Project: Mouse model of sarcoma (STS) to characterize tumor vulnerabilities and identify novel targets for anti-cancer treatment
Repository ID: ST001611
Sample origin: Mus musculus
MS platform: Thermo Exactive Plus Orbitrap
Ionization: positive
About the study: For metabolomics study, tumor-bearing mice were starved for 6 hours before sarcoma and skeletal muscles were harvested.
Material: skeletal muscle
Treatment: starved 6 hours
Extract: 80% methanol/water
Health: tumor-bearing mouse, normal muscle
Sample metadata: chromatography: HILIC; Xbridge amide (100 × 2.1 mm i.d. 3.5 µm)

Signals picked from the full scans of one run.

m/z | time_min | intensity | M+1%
708.650 | 2.47 | 4.6e4 | -
367.337 | 2.47 | 3.0e4 | -
301.142 | 2.47 | 2.7e4 | -
552.060 | 2.49 | 4.5e4 | -
548.427 | 2.49 | 3.2e4 | -
151.123 | 2.49 | 2.6e4 | -
792.573 | 2.49 | 2.5e4 | -
526.362 | 2.51 | 4.5e5 | 63
713.067 | 2.51 | 3.7e5 | -
715.064 | 2.51 | 3.2e5 | 8
711.070 | 2.51 | 3.0e5 | -
71.085 | 2.51 | 2.8e5 | 4
71.084 | 2.51 | 2.6e5 | 4
414.215 | 2.51 | 2.6e5 | -
638.338 | 2.51 | 2.3e5 | 36
621.311 | 2.51 | 2.2e5 | 41
391.285 | 2.51 | 2.0e5 | 29
92.828 | 2.51 | 1.9e5 | -
709.073 | 2.51 | 1.5e5 | -
351.244 | 2.51 | 1.2e5 | -
499.058 | 2.51 | 1.1e5 | -
501.055 | 2.51 | 1.0e5 | -
758.650 | 2.51 | 1.0e5 | 54
497.060 | 2.51 | 1.0e5 | -
458.384 | 2.51 | 6.9e4 | -
663.455 | 2.51 | 6.8e4 | 47
540.426 | 2.51 | 6.3e4 | -
444.404 | 2.51 | 4.7e4 | -
666.369 | 2.51 | 4.7e4 | 44
371.554 | 2.51 | 4.0e4 | -
707.076 | 2.51 | 3.6e4 | -
97.084 | 2.51 | 3.6e4 | -
334.253 | 2.51 | 3.3e4 | -
576.500 | 2.51 | 2.5e4 | -
144.121 | 2.51 | 2.1e4 | -
73.065 | 2.51 | 2.1e4 | -
763.606 | 2.53 | 4.1e5 | 53
446.054 | 2.53 | 2.0e5 | -
444.057 | 2.53 | 1.9e5 | -
430.285 | 2.53 | 1.2e5 | 27
